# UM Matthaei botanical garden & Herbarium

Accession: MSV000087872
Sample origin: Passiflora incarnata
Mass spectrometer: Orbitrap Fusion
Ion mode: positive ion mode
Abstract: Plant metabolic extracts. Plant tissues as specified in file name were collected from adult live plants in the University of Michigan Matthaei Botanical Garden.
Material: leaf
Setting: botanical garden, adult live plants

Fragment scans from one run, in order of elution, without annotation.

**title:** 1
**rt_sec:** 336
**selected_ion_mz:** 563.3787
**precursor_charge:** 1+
177.0885 0.939 | 193.1200 0.069
207.0992 1.000 | 223.1306 0.442
253.1158 0.065 | 253.1411 0.771
283.1522 0.215 | 329.1955 0.165
334.3961 0.104 | 369.2242 0.053

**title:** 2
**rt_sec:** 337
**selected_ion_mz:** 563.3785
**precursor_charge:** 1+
177.0886 0.961 | 193.1201 0.130
207.0992 1.000 | 223.1304 0.563
253.1410 0.639 | 283.1531 0.200
299.1808 0.038 | 329.1920 0.186
334.3763 0.070 | 369.2240 0.045

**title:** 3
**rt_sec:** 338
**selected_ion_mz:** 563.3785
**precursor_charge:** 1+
131.1068 0.064 | 177.0885 0.855
193.1203 0.101 | 207.0991 1.000
223.1307 0.485 | 253.1408 0.684
283.1512 0.197 | 299.1835 0.059
329.1933 0.125 | 369.2240 0.060

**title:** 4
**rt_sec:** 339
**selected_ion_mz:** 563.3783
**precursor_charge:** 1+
82.9013 0.049 | 177.0885 1.000
193.1196 0.112 | 207.0992 0.964
223.1304 0.514 | 253.1411 0.671
283.1518 0.227 | 329.1939 0.216
334.4029 0.117 | 550.1000 0.046

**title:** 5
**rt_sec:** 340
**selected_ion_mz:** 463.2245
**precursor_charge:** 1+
123.0555 0.046 | 163.0725 0.039
177.0887 0.058 | 191.1061 0.067
207.0999 0.106 | 253.1404 0.048
283.1522 0.025 | 287.0556 0.175
334.3868 0.044 | 463.2230 1.000

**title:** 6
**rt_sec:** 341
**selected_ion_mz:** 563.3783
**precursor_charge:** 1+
177.0885 0.948 | 193.1198 0.118
207.0991 1.000 | 223.1305 0.491
253.1411 0.603 | 283.1501 0.190
329.1933 0.130 | 334.3138 0.065
334.3543 0.111 | 369.2257 0.053

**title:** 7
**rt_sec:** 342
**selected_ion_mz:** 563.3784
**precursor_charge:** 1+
177.0885 1.000 | 193.1198 0.105
207.0991 0.935 | 223.1304 0.515
253.1407 0.694 | 283.1515 0.212
329.1934 0.094 | 334.3732 0.046
334.4088 0.092 | 369.2259 0.091

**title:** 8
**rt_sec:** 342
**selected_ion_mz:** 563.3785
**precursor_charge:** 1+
59.0500 0.050 | 177.0886 1.000
188.9933 0.037 | 193.1196 0.110
207.0992 0.977 | 223.1304 0.507
253.1410 0.731 | 283.1516 0.191
329.1933 0.120 | 369.2260 0.081

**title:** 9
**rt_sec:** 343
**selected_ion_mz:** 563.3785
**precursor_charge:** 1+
131.1074 0.049 | 177.0886 1.000
193.1201 0.110 | 207.0992 0.993
223.1303 0.521 | 253.1412 0.726
283.1519 0.242 | 299.1838 0.062
329.1942 0.112 | 334.3296 0.088

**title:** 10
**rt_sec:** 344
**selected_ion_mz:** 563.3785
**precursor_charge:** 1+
177.0887 1.000 | 193.1203 0.089
207.0993 0.980 | 223.1306 0.484
253.1410 0.644 | 283.1522 0.239
329.1917 0.131 | 334.3650 0.048
334.3997 0.087 | 369.2250 0.058

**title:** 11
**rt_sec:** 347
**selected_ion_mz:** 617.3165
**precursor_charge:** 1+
54.0585 0.035 | 61.9881 0.032
83.9304 0.034 | 164.0890 0.041
334.3819 0.081 | 530.8590 0.051
555.3156 0.146 | 562.4248 0.044
617.3152 1.000

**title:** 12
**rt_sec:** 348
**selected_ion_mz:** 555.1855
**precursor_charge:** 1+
331.0580 0.051 | 361.0695 0.056
385.0693 0.040 | 391.0797 0.061
427.0767 0.043 | 445.0891 0.271
463.1003 0.577 | 481.1109 1.000

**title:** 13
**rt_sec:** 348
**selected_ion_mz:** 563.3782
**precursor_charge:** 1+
177.0886 1.000 | 193.1202 0.120
207.0992 0.979 | 223.1304 0.481
253.1408 0.725 | 283.1516 0.193
299.1805 0.046 | 329.1940 0.117
334.3949 0.087 | 369.2245 0.071

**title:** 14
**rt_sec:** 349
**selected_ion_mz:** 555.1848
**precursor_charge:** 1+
331.0563 0.055 | 361.0680 0.071
385.0692 0.031 | 391.0801 0.048
427.0786 0.041 | 445.0901 0.219
463.1008 0.488 | 481.1112 1.000

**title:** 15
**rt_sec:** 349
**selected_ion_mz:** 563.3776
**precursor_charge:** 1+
131.1067 0.055 | 177.0885 1.000
193.1192 0.153 | 207.0993 0.963
223.1304 0.551 | 253.1409 0.693
283.1514 0.240 | 324.2026 0.032
329.1933 0.093 | 369.2248 0.045

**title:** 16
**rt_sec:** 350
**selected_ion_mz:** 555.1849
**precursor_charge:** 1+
331.0580 0.049 | 361.0690 0.077
391.0789 0.051 | 427.0799 0.051
445.0897 0.365 | 463.1005 0.530
481.1111 1.000

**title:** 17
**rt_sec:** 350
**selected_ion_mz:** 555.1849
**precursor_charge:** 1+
331.0597 0.041 | 361.0685 0.064
385.0704 0.051 | 391.0789 0.072
427.0797 0.056 | 445.0902 0.271
463.1001 0.501 | 481.1114 1.000

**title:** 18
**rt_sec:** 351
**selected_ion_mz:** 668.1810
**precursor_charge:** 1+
180.0118 0.220 | 444.0535 1.000
446.0703 0.477 | 474.0648 0.360
498.0652 0.880 | 510.0646 0.117
528.0750 0.296 | 540.0759 0.270
558.0844 0.492 | 576.0997 0.215

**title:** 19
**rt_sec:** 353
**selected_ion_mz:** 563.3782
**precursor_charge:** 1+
177.0885 0.890 | 193.1198 0.088
207.0992 1.000 | 223.1304 0.574
245.2431 0.040 | 253.1409 0.776
283.1521 0.255 | 329.1937 0.097
334.3902 0.070 | 369.2234 0.084

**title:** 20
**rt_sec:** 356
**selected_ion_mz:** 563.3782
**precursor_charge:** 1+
82.9235 0.033 | 177.0885 1.000
193.1194 0.127 | 207.0993 0.961
223.1307 0.619 | 251.1244 0.055
253.1412 0.752 | 283.1519 0.209
329.1937 0.121 | 369.2266 0.065

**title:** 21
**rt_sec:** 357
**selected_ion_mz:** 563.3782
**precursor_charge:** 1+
131.1069 0.046 | 177.0884 0.986
193.1199 0.102 | 207.0993 1.000
223.1305 0.419 | 253.1409 0.626
283.1520 0.294 | 299.1824 0.056
329.1940 0.106 | 369.2256 0.079

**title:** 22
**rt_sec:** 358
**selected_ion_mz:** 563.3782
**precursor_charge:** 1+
177.0886 1.000 | 193.1205 0.089
207.0990 0.936 | 223.1304 0.590
253.1409 0.811 | 283.1519 0.176
329.1932 0.129 | 334.3429 0.073
334.3849 0.155 | 369.2248 0.063

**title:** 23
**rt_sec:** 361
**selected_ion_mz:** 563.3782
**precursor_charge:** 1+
177.0885 1.000 | 193.1197 0.108
207.0992 0.969 | 223.1304 0.524
238.0782 0.039 | 253.1404 0.595
283.1517 0.244 | 329.1933 0.101
334.3959 0.112 | 369.2243 0.050

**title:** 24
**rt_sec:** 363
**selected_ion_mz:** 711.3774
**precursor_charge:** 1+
267.0679 1.000 | 268.0696 0.045
271.0637 0.068 | 285.0788 0.341
308.0962 0.053 | 347.1305 0.206
365.1417 0.293 | 366.1451 0.051
383.1518 0.818 | 384.1555 0.120

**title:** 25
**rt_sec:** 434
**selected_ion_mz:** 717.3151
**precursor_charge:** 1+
53.9755 0.031 | 82.9113 0.045
108.0576 0.034 | 537.5072 0.126
619.2412 0.098 | 643.2430 0.118
644.2458 0.130 | 645.2533 0.045
699.3017 0.088 | 717.3130 1.000

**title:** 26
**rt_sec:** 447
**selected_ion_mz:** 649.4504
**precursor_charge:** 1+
131.1071 0.059 | 177.0885 0.876
193.1200 0.344 | 207.0992 0.508
223.1304 1.000 | 253.1409 0.644
269.1714 0.081 | 283.1518 0.041
299.1827 0.098 | 369.2252 0.041

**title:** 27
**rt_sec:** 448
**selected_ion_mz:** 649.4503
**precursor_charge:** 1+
131.1069 0.044 | 177.0886 0.904
193.1199 0.375 | 207.0992 0.518
223.1305 1.000 | 253.1410 0.634
269.1723 0.090 | 283.1513 0.055
299.1830 0.087 | 369.2240 0.049

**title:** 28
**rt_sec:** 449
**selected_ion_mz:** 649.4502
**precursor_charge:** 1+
131.1069 0.048 | 177.0886 0.923
193.1199 0.346 | 207.0992 0.533
223.1305 1.000 | 253.1410 0.640
269.1721 0.086 | 283.1518 0.049
299.1834 0.083 | 369.2250 0.049

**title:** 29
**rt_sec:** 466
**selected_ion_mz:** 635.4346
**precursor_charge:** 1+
163.0728 0.188 | 177.0885 1.000
179.1041 0.240 | 193.1199 0.301
207.0991 0.439 | 209.1147 0.104
223.1303 0.710 | 239.1252 0.118
253.1408 0.424 | 325.1982 0.057

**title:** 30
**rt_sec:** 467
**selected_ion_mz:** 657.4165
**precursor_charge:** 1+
509.3063 1.000 | 595.3796 0.834
657.4146 0.125

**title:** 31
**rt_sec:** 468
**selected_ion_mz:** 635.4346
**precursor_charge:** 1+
163.0730 0.141 | 177.0885 1.000
179.1043 0.192 | 193.1199 0.281
207.0992 0.432 | 223.1304 0.733
239.1253 0.224 | 253.1409 0.354
295.1875 0.089 | 325.1982 0.056

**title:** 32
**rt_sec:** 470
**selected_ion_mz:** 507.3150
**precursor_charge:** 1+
177.0885 0.622 | 207.0992 1.000
223.1304 0.060 | 253.1409 0.490
283.1517 0.474 | 301.1626 0.035
329.1937 0.148

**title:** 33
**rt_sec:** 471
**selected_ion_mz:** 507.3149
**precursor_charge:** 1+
177.0886 0.558 | 207.0991 1.000
223.1304 0.078 | 253.1407 0.503
283.1516 0.618 | 301.1635 0.057
329.1936 0.158

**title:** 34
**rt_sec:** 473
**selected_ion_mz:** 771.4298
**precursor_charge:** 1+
177.0888 0.167 | 325.1409 0.145
513.2623 0.176 | 515.2808 0.183
545.2503 1.000 | 557.2482 0.290
559.2645 0.175 | 589.2772 0.225
591.2941 0.311 | 621.3030 0.366

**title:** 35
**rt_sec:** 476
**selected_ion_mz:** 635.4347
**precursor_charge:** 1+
163.0729 0.222 | 177.0885 1.000
179.1041 0.334 | 193.1197 0.367
207.0991 0.463 | 209.1148 0.101
223.1304 0.946 | 239.1250 0.171
253.1410 0.505 | 255.1573 0.076

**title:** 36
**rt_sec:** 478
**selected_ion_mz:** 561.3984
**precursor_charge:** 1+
177.0555 0.106 | 177.0885 1.000
193.1199 0.097 | 207.0991 0.431
223.1304 0.321 | 253.1409 0.377
283.1517 0.062 | 337.2339 0.061
367.2455 0.147 | 413.2875 0.116

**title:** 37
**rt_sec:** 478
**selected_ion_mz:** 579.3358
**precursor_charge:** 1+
117.0551 0.196 | 147.0650 0.113
177.0886 0.799 | 207.0992 1.000
223.1301 0.076 | 253.1405 0.292
283.1516 0.191 | 385.1839 0.113
468.2400 0.103 | 538.3146 0.251

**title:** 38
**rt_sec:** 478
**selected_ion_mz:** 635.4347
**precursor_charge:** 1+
131.1069 0.063 | 163.0728 0.250
177.0885 1.000 | 179.1042 0.291
193.1200 0.336 | 207.0992 0.436
209.1149 0.105 | 223.1304 0.858
239.1253 0.166 | 253.1409 0.435

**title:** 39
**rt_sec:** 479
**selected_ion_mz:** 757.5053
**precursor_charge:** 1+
184.0735 0.884 | 185.0772 0.125
639.4059 0.069 | 757.5045 1.000

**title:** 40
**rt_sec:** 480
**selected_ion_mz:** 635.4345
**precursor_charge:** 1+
131.1068 0.052 | 163.0728 0.218
177.0885 1.000 | 179.1042 0.308
193.1198 0.342 | 207.0992 0.474
209.1148 0.101 | 223.1304 0.846
239.1253 0.170 | 253.1409 0.363

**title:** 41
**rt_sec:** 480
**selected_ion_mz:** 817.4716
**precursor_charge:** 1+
60.0452 0.165 | 177.0885 0.638
191.1069 0.717 | 207.0992 1.000
235.1327 0.154 | 253.1407 0.348
283.1517 0.470 | 329.1936 0.218
559.2670 0.148 | 637.5972 0.452

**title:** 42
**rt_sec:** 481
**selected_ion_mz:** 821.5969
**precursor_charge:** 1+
59.0500 0.042 | 131.1070 0.060
177.0885 0.611 | 193.1199 1.000
207.0992 0.057 | 209.1514 0.109
223.1303 0.629 | 239.1617 0.182
267.1569 0.031 | 309.2029 0.060

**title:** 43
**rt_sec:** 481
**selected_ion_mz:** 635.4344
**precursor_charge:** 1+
131.1070 0.064 | 163.0728 0.232
177.0885 1.000 | 179.1041 0.301
193.1199 0.310 | 207.0992 0.434
209.1147 0.098 | 223.1304 0.812
239.1252 0.165 | 253.1408 0.301

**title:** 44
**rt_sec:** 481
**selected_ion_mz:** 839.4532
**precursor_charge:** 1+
193.1194 0.010 | 381.1872 0.017
423.2311 0.012 | 435.2307 0.011
467.2578 0.104 | 469.2773 0.008
721.3578 0.010 | 747.2980 0.011
807.4239 0.011 | 839.4542 1.000

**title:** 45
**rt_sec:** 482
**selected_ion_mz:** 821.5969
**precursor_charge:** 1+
59.0500 0.049 | 131.1070 0.066
177.0886 0.615 | 193.1199 1.000
207.0988 0.058 | 209.1511 0.120
223.1304 0.581 | 239.1617 0.192
267.1571 0.041 | 309.2035 0.047

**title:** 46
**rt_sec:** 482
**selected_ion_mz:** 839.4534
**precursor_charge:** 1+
113.0123 0.023 | 115.1254 0.022
133.0850 0.020 | 137.0197 0.025
166.0521 0.022 | 177.0894 0.024
435.2324 0.033 | 467.2583 0.111
839.4532 1.000

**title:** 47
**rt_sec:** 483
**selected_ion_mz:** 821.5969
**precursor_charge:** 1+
59.0500 0.049 | 131.1069 0.060
177.0885 0.589 | 193.1199 1.000
207.0991 0.051 | 209.1512 0.119
223.1304 0.612 | 239.1617 0.182
267.1562 0.037 | 309.2032 0.051

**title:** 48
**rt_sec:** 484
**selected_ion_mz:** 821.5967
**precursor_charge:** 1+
59.0500 0.047 | 131.1070 0.062
177.0885 0.594 | 193.1199 1.000
207.0990 0.065 | 209.1512 0.116
223.1304 0.621 | 239.1615 0.199
267.1561 0.041 | 309.2034 0.047

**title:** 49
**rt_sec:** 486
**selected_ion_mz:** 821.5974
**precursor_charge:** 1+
59.0500 0.039 | 131.1070 0.056
177.0885 0.648 | 193.1199 1.000
207.0993 0.047 | 209.1512 0.112
223.1305 0.590 | 239.1615 0.188
267.1559 0.040 | 309.2031 0.054

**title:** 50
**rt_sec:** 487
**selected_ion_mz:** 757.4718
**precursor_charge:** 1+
184.0736 1.000 | 185.0771 0.126
757.4698 0.683

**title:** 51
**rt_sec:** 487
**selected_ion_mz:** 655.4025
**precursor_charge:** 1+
60.0452 0.081 | 262.2530 0.047
263.2592 0.035 | 280.2636 0.047
281.2677 0.042 | 509.3066 0.846
595.3796 0.235 | 619.5867 0.030
637.5969 0.151 | 655.3988 1.000

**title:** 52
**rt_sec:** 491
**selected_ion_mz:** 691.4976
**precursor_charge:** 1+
131.1070 0.052 | 177.0885 1.000
193.1199 0.679 | 207.0992 0.280
223.1304 0.858 | 239.1612 0.045
253.1409 0.310 | 265.1768 0.045
269.1721 0.152 | 295.1880 0.184

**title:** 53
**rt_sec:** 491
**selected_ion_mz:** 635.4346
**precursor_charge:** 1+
131.1069 0.072 | 163.0729 0.257
177.0885 1.000 | 179.1041 0.296
193.1200 0.331 | 207.0991 0.388
209.1148 0.095 | 223.1305 0.766
239.1253 0.261 | 253.1410 0.346

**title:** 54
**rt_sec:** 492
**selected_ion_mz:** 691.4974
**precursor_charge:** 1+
131.1070 0.043 | 177.0885 1.000
193.1199 0.675 | 207.0991 0.270
223.1304 0.865 | 239.1616 0.035
253.1409 0.273 | 265.1773 0.057
269.1723 0.135 | 295.1881 0.201

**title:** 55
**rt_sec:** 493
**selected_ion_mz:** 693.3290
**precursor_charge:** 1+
177.0885 0.137 | 193.1196 0.076
223.1304 0.095 | 283.0602 0.171
313.0709 0.929 | 323.0917 0.072
337.0711 0.456 | 361.0707 0.118
379.0816 1.000 | 397.0917 0.089

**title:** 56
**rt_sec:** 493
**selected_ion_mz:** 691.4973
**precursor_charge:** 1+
131.1070 0.041 | 177.0885 1.000
193.1199 0.674 | 207.0992 0.286
223.1304 0.817 | 239.1619 0.046
253.1410 0.242 | 265.1776 0.059
269.1721 0.114 | 295.1880 0.202

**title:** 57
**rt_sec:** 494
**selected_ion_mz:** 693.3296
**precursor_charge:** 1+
177.0885 0.142 | 178.0927 0.050
193.1199 0.086 | 223.1305 0.110
224.1337 0.053 | 271.0604 1.000
283.0606 0.062 | 313.0709 0.317
337.0710 0.136 | 379.0818 0.366

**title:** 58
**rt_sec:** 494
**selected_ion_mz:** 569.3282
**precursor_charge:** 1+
423.2330 1.000 | 509.3065 0.107
569.3273 0.733

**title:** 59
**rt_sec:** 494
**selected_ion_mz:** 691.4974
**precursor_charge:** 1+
131.1069 0.044 | 177.0886 1.000
193.1199 0.642 | 207.0992 0.274
223.1304 0.768 | 239.1622 0.038
253.1410 0.174 | 265.1776 0.056
269.1719 0.075 | 295.1881 0.214

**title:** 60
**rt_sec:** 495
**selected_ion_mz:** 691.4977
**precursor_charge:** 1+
59.0500 0.037 | 177.0886 1.000
193.1199 0.683 | 207.0993 0.290
223.1304 0.829 | 239.1619 0.044
253.1410 0.180 | 265.1775 0.049
269.1725 0.072 | 295.1883 0.210
